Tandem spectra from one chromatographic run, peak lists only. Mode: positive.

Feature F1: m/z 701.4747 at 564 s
strong (>30%): 89.0597 99.0805 117.0912 133.0845 175.1340 177.1136 255.1550 403.2430 447.2564 449.2736 477.2983 497.3115 581.3513 651.4303

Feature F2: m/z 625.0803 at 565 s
strong (>30%): 622.0261 623.0283
medium (5-30%): 477.9875 540.0030 625.0763
weak (<5%): 331.9519 351.9575 393.9666 415.9680 455.9852 475.9900 541.0062 558.0138

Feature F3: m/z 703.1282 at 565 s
strong (>30%): 703.1259
medium (5-30%): 99.0803 117.0901 133.0869 175.1328 477.2958
weak (<5%): 87.0435 233.1720 305.1530 313.1916 319.1696 396.2384 505.3304 621.4036

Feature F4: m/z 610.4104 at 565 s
strong (>30%): 115.0718 117.0898 133.0851 175.1318 186.1223 255.1566 331.2069 377.2076 389.2477 435.2518 447.2881 493.2967 505.3318 563.3740

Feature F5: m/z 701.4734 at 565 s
strong (>30%): 89.0577 99.0788 115.0736 117.0891 133.0853 157.1192 177.1140 217.1197 389.2434 425.2562 459.2826 505.3263 621.4084 698.4431

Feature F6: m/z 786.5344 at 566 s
strong (>30%): 786.5322
medium (5-30%): 117.0904 389.2460 447.2880
weak (<5%): 99.0785 108.0838 115.0748 175.1326 313.1972 331.2073 505.3310 563.3731 621.4184 679.4560

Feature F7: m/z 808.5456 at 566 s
strong (>30%): 808.5462
weak (<5%): 117.0893 233.1744 375.2302 389.2468 433.2709 447.2874 505.3332 549.3588 563.3743 621.4114 752.1468 781.5287 805.5003

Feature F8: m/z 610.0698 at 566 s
strong (>30%): 610.0662
medium (5-30%): 115.0749 117.0886 313.1964 389.2494 410.2529 447.2899 449.2676
weak (<5%): 99.0778 175.1318 392.2306 429.2794 468.2921 505.3306

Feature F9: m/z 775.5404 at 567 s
strong (>30%): 99.0791 117.0900 157.1210 175.1315 233.1746 389.2479 447.2881 505.3316 563.3711 621.4119 679.4545 737.4973
medium (5-30%): 313.1949 448.2924

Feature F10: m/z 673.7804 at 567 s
strong (>30%): 673.7717
medium (5-30%): 175.1314 424.2680 579.3660 672.1763
weak (<5%): 117.0891 151.0865 157.1204 391.2300 410.2507 449.2643 463.2836 475.2977 671.9224

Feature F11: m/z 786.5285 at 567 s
strong (>30%): 786.5273
weak (<5%): 115.0735 117.0893 157.1197 175.1297 233.1723 331.2079 389.2448 447.2866 505.3269 563.3683 621.4095 679.4487 737.4888

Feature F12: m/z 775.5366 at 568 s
strong (>30%): 115.0720 117.0888 175.1311 233.1698 313.1940 389.2455 447.2867 505.3258 506.3327 563.3663 621.4073 679.4501
medium (5-30%): 186.1207 737.4887

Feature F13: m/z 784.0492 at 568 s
strong (>30%): 117.0890 175.1306 186.1212 389.2460 447.2854 505.3279 563.3680 621.4070 679.4511 780.8342 781.1680 781.5002 781.8413
medium (5-30%): 737.4886

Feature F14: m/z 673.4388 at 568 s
strong (>30%): 673.4341
medium (5-30%): 117.0894 133.0855
weak (<5%): 87.0418 99.0806 115.0728 175.1300 177.1111 389.2440 393.2009 407.2131 439.2780 505.3221 563.3700

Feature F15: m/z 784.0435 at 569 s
strong (>30%): 117.0878 175.1300 186.1198 233.1706 389.2433 447.2827 505.3225 563.3635 621.4040 679.4440 780.8284 781.1638 781.4963 781.8277

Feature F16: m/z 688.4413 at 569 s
strong (>30%): 688.4402
medium (5-30%): 117.0877 166.0868 175.1307 233.1692 389.2423 447.2805
weak (<5%): 353.1967 411.2344 469.2723 505.3224 549.3396 556.3397 621.3970

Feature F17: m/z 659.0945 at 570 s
strong (>30%): 659.0895
medium (5-30%): 117.0879 375.2243 445.2662 447.2837
weak (<5%): 87.0416 115.0726 233.1707 366.2126 388.2304 389.2383 477.2871 521.3102 639.3802

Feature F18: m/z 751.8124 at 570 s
strong (>30%): 751.8103
medium (5-30%): 133.0836
weak (<5%): 87.0407 99.0783 108.0861 117.0889 349.1754 391.2254 440.7583 476.2895 505.3035 519.3158 563.3625 651.4029

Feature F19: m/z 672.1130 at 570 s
strong (>30%): 115.0732 117.0882 133.0817 175.1290 349.1762 389.2394 407.2177 433.2621 447.2787 476.2825 505.3181 563.3601 621.3959 668.7501

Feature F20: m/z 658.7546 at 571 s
strong (>30%): 658.7523
medium (5-30%): 115.0728 117.0863 175.1292 447.2815
weak (<5%): 99.0779 108.0838 133.0824 233.1687 349.1729 407.2093 465.2545 505.3186 563.3602

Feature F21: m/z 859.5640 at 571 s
strong (>30%): 859.5630
weak (<5%): 99.0782 117.0881 157.1168 172.1042 175.1291 186.1163 447.2814 477.2922 549.3419 593.3737 651.4058 709.4501 767.4973

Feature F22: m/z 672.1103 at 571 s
strong (>30%): 115.0730 117.0877 157.1185 175.1273 349.1736 389.2401 393.1986 407.2144 447.2745 505.3145 563.3649 564.3566 621.4047 668.7537

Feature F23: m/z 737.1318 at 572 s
strong (>30%): 737.1287
medium (5-30%): 637.3884
weak (<5%): 87.0400 97.0621 99.0773 103.0344 115.0707 117.0864 133.0797 233.1667 388.7301 393.1950 463.2760 651.4139

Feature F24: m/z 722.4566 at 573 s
strong (>30%): 722.4547
medium (5-30%): 117.0872 347.1944
weak (<5%): 99.0773 115.0709 133.0833 175.1264 361.2065 377.1964 396.2267 432.2551 463.2726 519.3126 521.3199

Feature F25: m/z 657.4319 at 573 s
strong (>30%): 117.0866 175.1277 363.1832 389.2388 396.2267 409.2521 425.2448 447.2755 479.2652 505.3173 563.3552 595.3482 621.3970 653.3890

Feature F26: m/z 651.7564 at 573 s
strong (>30%): 117.0872 173.0921 175.1273 351.2167 363.1866 389.2406 396.2289 421.2251 425.2466 447.2765 454.2679 461.2782 505.3182 512.3118

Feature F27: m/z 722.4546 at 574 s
strong (>30%): 722.4529
medium (5-30%): 117.0867 133.0811
weak (<5%): 89.0554 99.0767 115.0698 177.1066 319.1635 349.1725 363.1968 391.2146 405.2314 505.3100 507.3045

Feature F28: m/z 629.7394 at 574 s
strong (>30%): 629.7318
medium (5-30%): 108.0804 115.0702 117.0860 175.1268 197.1082 389.2363 391.2152 435.2417 447.2786 493.2805 505.3137 627.8785 628.1307

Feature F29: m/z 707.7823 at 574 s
strong (>30%): 707.7773
medium (5-30%): 99.0779 115.0704 117.0854 157.1157
weak (<5%): 89.0558 108.0802 133.0815 391.2160 419.2442 432.2514 439.2566 449.2521 477.2825

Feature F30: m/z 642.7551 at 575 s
strong (>30%): 99.0760 117.0868 175.1252 313.1882 331.1983 389.2383 403.2336 432.2553 435.2444 447.2760 490.2903 505.3153 563.3571 621.3997

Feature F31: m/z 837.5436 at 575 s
strong (>30%): 837.5441
medium (5-30%): 389.2387
weak (<5%): 117.0874 175.1276 177.1126 186.1182 375.2220 433.2605 447.2753 549.3387 563.3507 607.3790 621.3987 785.8154

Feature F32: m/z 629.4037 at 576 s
strong (>30%): 629.3990
medium (5-30%): 117.0872 377.2017 389.2387 447.2797 505.3190 621.3972
weak (<5%): 157.1166 233.1662 390.2433 410.2462 439.2639 467.2951 563.3593

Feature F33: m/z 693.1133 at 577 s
strong (>30%): 693.1094
medium (5-30%): 117.0871
weak (<5%): 115.0704 133.0827 157.1182 349.1746 359.2168 366.2274 393.2054 419.2495 449.2610 475.2905 546.3431 565.3361

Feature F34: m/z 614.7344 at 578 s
strong (>30%): 614.7264
medium (5-30%): 108.0824 117.0879 347.1969 389.2410 391.2182 447.2802 505.3209
weak (<5%): 87.0416 133.0802 333.1789 429.2673 449.2623 507.3005

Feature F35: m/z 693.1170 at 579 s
strong (>30%): 693.1151
weak (<5%): 117.0882 133.0839 157.1203 233.1729 389.2342 393.2030 418.2480 433.2662 476.2843 491.3058 505.3238 563.3610 568.3267

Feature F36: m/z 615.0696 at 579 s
strong (>30%): 615.0654
medium (5-30%): 117.0885 389.2447 447.2848 449.2726 505.3250
weak (<5%): 115.0727 175.1309 331.2074 359.2129 391.2183 417.2546 563.3682 579.3607

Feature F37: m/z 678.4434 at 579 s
strong (>30%): 678.4392
medium (5-30%): 133.0851
weak (<5%): 87.0416 115.0743 117.0884 177.1095 233.1707 361.2142 389.2419 419.2517 424.7549 447.2826 519.3049 563.3635

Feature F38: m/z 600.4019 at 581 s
strong (>30%): 600.3956
medium (5-30%): 108.0848 115.0751 117.0889 175.1294 331.2007 371.2357 389.2473 447.2864 477.2937
weak (<5%): 361.2133 366.2318 419.2523 593.3777

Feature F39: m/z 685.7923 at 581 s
strong (>30%): 115.0746 117.0890 177.1125 233.1737 313.1942 349.1808 360.2050 389.2421 407.2201 418.2472 447.2856 476.2889 505.3216 639.3855

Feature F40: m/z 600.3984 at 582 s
strong (>30%): 600.3970
medium (5-30%): 117.0898 175.1323 331.2073 389.2471 395.2480 419.2556 424.2736 447.2882 478.3013 505.3282
weak (<5%): 115.0744 402.2576 593.3779

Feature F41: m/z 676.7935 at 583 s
strong (>30%): 99.0791 117.0900 133.0845 157.1220 233.1741 380.2350 389.2449 396.2357 447.2838 454.2785 505.3262 563.3715 621.4120 673.4298

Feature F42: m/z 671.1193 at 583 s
strong (>30%): 117.0902 144.0765 186.1200 331.2063 363.1963 389.2476 396.2360 425.2549 447.2883 454.2775 483.2956 505.3262 512.3203 563.3651

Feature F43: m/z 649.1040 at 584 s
strong (>30%): 649.0946
medium (5-30%): 108.0860 117.0894 175.1306 389.2491 505.3283
weak (<5%): 133.0865 157.1228 233.1734 435.2524 447.2875 493.2922 549.3527 551.3296

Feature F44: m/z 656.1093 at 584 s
strong (>30%): 117.0905 133.0848 233.1712 313.1937 319.1701 374.2252 377.2108 389.2487 403.2471 435.2536 447.2894 461.2846 505.3288 621.4100

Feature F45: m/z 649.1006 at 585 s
strong (>30%): 649.0948
medium (5-30%): 117.0900 389.2494 447.2871
weak (<5%): 115.0742 133.0838 157.1210 175.1322 377.2104 410.2511 433.2762 493.2899 505.3311 551.3327

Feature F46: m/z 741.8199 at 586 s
strong (>30%): 741.8196
weak (<5%): 108.0839 115.0749 117.0908 133.0841 157.1189 175.1298 188.0995 389.2454 447.2866 469.2868 505.3270 563.3675 621.4171

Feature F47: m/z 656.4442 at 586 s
strong (>30%): 117.0902 345.7054 374.2220 377.2096 389.2492 403.2452 432.2637 432.7668 435.2516 447.2876 461.2855 490.3072 505.3336 563.3748

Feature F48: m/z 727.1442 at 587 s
strong (>30%): 727.1443
weak (<5%): 99.0792 108.0835 117.0891 133.0864 175.1322 233.1736 424.2586 437.2311 505.3129 651.4182 665.4357 683.4226 697.4269

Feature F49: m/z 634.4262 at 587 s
strong (>30%): 634.4193
medium (5-30%): 108.0837 115.0738 117.0901 157.1192 175.1326 391.2249 447.2903
weak (<5%): 99.0797 233.1740 347.2027 389.2477 449.2690 504.3197

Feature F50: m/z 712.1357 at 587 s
strong (>30%): 712.1321
medium (5-30%): 117.0899 410.2517
weak (<5%): 89.0588 99.0804 108.0848 115.0739 157.1210 175.1323 177.1128 391.2287 395.2479 417.2609 468.2939

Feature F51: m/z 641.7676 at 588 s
strong (>30%): 89.0587 117.0886 380.2383 381.2320 389.2462 391.2256 439.2731 447.2877 449.2678 468.2935 497.3134 505.3289 526.3362 621.4126

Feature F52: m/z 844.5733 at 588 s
strong (>30%): 844.5740
medium (5-30%): 447.2902 679.4516
weak (<5%): 175.1300 186.1235 389.2465 505.3283 563.3712 621.4130 737.4936 790.1815 790.5221 790.8486 791.1840

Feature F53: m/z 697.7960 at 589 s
strong (>30%): 697.7928
medium (5-30%): 108.0845 117.0897 133.0831 175.1313
weak (<5%): 87.0435 115.0736 361.2164 405.2420 463.2817 479.2737 505.3309 681.4336 695.4492

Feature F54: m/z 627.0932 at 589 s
strong (>30%): 117.0897 347.2001 380.2395 389.2452 405.2404 409.2594 417.2583 446.2775 447.2871 463.2821 504.3225 505.3286 563.3654 624.0271

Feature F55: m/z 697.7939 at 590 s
strong (>30%): 697.7917
medium (5-30%): 117.0889
weak (<5%): 108.0837 115.0741 157.1207 175.1316 233.1709 419.2552 447.2882 483.3015 523.3069 537.3181 621.4123 679.4585

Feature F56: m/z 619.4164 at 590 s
strong (>30%): 477.9835 540.0004 619.4082
medium (5-30%): 117.0904 331.9511 351.9576 389.2463 393.9676 413.9721 415.9687 447.2856 455.9817 475.9892 558.0117

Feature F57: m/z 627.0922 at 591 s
strong (>30%): 117.0903 133.0849 157.1198 347.2031 388.2389 389.2452 405.2423 417.2604 438.2792 447.2864 463.2854 504.3238 505.3299 624.0263

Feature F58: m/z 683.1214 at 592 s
strong (>30%): 683.1163
medium (5-30%): 117.0887 175.1311 447.2882
weak (<5%): 108.0848 115.0744 177.1106 233.1720 361.2197 375.2297 491.3117 505.3338 537.3224 679.4523

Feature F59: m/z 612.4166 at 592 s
strong (>30%): 117.0899 175.1317 313.1973 361.2158 380.2384 389.2468 395.2455 419.2593 424.2645 447.2874 453.7886 477.3008 505.3268 593.3808

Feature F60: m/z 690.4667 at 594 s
strong (>30%): 115.0745 117.0903 305.1548 363.1955 367.2182 389.2484 396.2373 409.2625 421.2390 425.2596 447.2906 454.2783 483.3017 505.3294

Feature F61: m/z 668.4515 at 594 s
strong (>30%): 668.4431
medium (5-30%): 108.0832 117.0897
weak (<5%): 87.0441 99.0800 115.0731 175.1312 319.1682 389.2484 435.2531 447.2889 449.2680 505.3326 563.3711

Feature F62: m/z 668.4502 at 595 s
strong (>30%): 668.4449
weak (<5%): 87.0439 108.0848 115.0737 117.0902 157.1218 175.1321 233.1731 319.1734 377.2129 389.2452 447.2915 505.3344 563.3737

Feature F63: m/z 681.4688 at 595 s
strong (>30%): 117.0898 175.1330 389.2486 432.2676 435.2537 447.2900 461.2842 490.3064 505.3300 563.3740 621.4141 667.4167 678.4427 679.4570

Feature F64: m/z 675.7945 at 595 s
strong (>30%): 89.0585 99.0805 117.0902 133.0844 377.2149 380.2458 389.2485 432.2676 447.2891 461.2850 490.3093 490.8106 505.3329 519.3267

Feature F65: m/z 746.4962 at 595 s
strong (>30%): 746.4935
medium (5-30%): 117.0905
weak (<5%): 115.0733 133.0857 157.1212 175.1329 177.1091 233.1759 388.2403 405.2502 417.2562 419.2609 475.2954 709.4709

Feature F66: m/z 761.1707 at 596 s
strong (>30%): 761.1695
medium (5-30%): 117.0908 166.0882 175.1308
weak (<5%): 89.0601 99.0796 115.0741 133.0856 433.2685 462.2825 505.3273 563.3699 697.4466 727.4323

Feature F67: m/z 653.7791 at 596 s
strong (>30%): 108.0848 115.0751 117.0905 157.1220 175.1320 389.2515 419.2605 447.2918 449.2710 505.3333 563.3680
medium (5-30%): 391.2271 405.2455 463.2847

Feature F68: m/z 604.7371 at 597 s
strong (>30%): 604.7360
medium (5-30%): 117.0907 389.2470 447.2873
weak (<5%): 87.0444 175.1328 373.2378 402.2593 433.2787 438.2841 460.2958 492.3117 549.3556 563.3708

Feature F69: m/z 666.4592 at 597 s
strong (>30%): 115.0743 117.0902 157.1204 175.1336 313.1956 333.1863 389.2486 391.2279 439.2747 447.2927 449.2720 505.3308 563.3718 621.4152

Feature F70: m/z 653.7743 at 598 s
strong (>30%): 653.7686
medium (5-30%): 117.0899 447.2892
weak (<5%): 108.0851 175.1310 313.1972 347.2011 389.2486 391.2278 405.2428 507.3139 563.3723 621.4119 637.4122

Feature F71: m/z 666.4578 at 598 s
strong (>30%): 115.0748 117.0909 371.2406 389.2507 391.2272 410.2579 439.2778 447.2913 468.2940 497.3155 505.3302 621.4168 663.0961 663.4373

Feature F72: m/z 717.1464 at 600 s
strong (>30%): 717.1426
weak (<5%): 87.0445 99.0785 108.0852 115.0754 117.0898 133.0867 175.1303 233.1743 366.2268 410.2486 419.2554 439.2680 449.2681

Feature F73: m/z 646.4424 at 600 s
strong (>30%): 115.0738 117.0902 347.2025 350.2155 389.2477 405.2426 417.2600 417.7638 438.2841 447.2907 463.2838 467.3065 475.3015 505.3324

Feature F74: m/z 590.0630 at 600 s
strong (>30%): 590.0613
medium (5-30%): 389.2466 447.2915
weak (<5%): 117.0904 157.1223 342.7139 371.2408 380.2426 390.2634 438.2813 467.8123 505.3296 507.3449 563.3734

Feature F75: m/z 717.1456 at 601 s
strong (>30%): 717.1435
medium (5-30%): 117.0905
weak (<5%): 157.1205 175.1318 233.1743 305.1565 389.2454 425.2641 433.2754 447.2902 454.2819 461.2865 505.3338 679.4549

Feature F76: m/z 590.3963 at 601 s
strong (>30%): 590.3957
medium (5-30%): 117.0909 447.2908
weak (<5%): 115.0753 175.1315 313.1980 371.2357 389.2513 409.2649 429.2823 495.3162 496.8270 505.3312 564.3745

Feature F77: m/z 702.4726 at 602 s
strong (>30%): 702.4677
medium (5-30%): 117.0899
weak (<5%): 87.0442 108.0848 115.0743 133.0869 157.1216 175.1332 233.1743 366.2246 389.2463 446.2777 447.2891 505.3244

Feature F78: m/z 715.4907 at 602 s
strong (>30%): 108.0842 115.0748 117.0897 157.1207 233.1740 389.2498 438.2844 447.2912 505.3337 653.4009 712.4676
medium (5-30%): 99.0781 175.1313 396.2362

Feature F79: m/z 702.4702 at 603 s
strong (>30%): 702.4672
weak (<5%): 87.0430 99.0792 108.0856 115.0743 117.0892 175.1325 233.1743 380.2405 389.2491 403.2457 505.3308 563.3713 621.4135

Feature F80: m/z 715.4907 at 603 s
strong (>30%): 117.0893 133.0851 175.1304 371.2343 389.2472 396.2368 447.2907 505.3291 512.3263 541.3393 563.3735 621.4131 653.4039 679.4568

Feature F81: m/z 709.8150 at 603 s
strong (>30%): 115.0750 117.0900 175.1322 363.1936 367.2163 409.2614 421.2368 425.2581 447.2894 454.2783 505.3318 512.3185 541.3425 679.4594

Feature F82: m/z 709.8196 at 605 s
strong (>30%): 117.0898 133.0865 175.1306 305.1585 367.2246 380.2444 389.2509 396.2424 421.2407 447.2926 454.2821 483.2999 505.3312 563.3761

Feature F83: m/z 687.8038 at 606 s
strong (>30%): 687.8007
medium (5-30%): 117.0916
weak (<5%): 99.0806 108.0865 115.0763 157.1220 175.1342 389.2536 391.2305 447.2967 505.3399 563.3812 621.4229 679.4615

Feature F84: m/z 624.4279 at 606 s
strong (>30%): 622.0347
medium (5-30%): 477.9931 540.0107 624.4263
weak (<5%): 331.9558 393.9737 415.9766 455.9904 475.9974 541.0136 558.0219

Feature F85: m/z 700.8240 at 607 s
strong (>30%): 115.0752 117.0916 133.0858 175.1348 380.2477 389.2525 432.2700 447.2944 505.3389 563.3770 621.4227 679.4653 697.1309 697.4684

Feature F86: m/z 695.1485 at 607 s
strong (>30%): 117.0918 175.1343 186.1255 233.1772 319.1757 377.2148 380.2455 389.2517 403.2500 409.2693 432.2724 438.2883 461.2917 505.3383

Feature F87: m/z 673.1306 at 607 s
strong (>30%): 673.1243
medium (5-30%): 117.0916
weak (<5%): 99.0806 108.0852 115.0752 157.1227 175.1345 233.1766 389.2530 405.2476 429.2831 446.2878 447.2964 505.3401

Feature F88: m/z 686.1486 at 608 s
strong (>30%): 117.0915 175.1343 233.1766 381.2414 389.2535 410.2621 439.2798 447.2952 497.3260 505.3369 563.3787 621.4226 623.4044 679.4648

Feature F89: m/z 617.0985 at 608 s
strong (>30%): 117.0913 373.2378 375.2394 380.2487 389.2556 402.2654 409.2679 433.2788 447.2972 489.3256 491.3215 505.3351 540.0117 563.3835

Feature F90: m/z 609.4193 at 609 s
strong (>30%): 609.4153
medium (5-30%): 115.0782 117.0908 389.2532 447.2964 505.3423
weak (<5%): 157.1213 175.1356 313.2011 351.2267 438.2932 467.3157 561.3616 563.3772

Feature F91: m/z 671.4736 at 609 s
strong (>30%): 108.0861 117.0910 175.1349 347.2047 380.2492 388.2445 389.2535 417.2661 446.2877 447.2961 463.2907 505.3386 563.3810 621.4237

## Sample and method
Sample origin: Mus musculus
Mass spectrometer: maXis
Treatment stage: Post-treatment
Method: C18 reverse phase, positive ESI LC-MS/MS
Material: feces
Time: day after treatment: d8
Treatment: drinking water only (control)
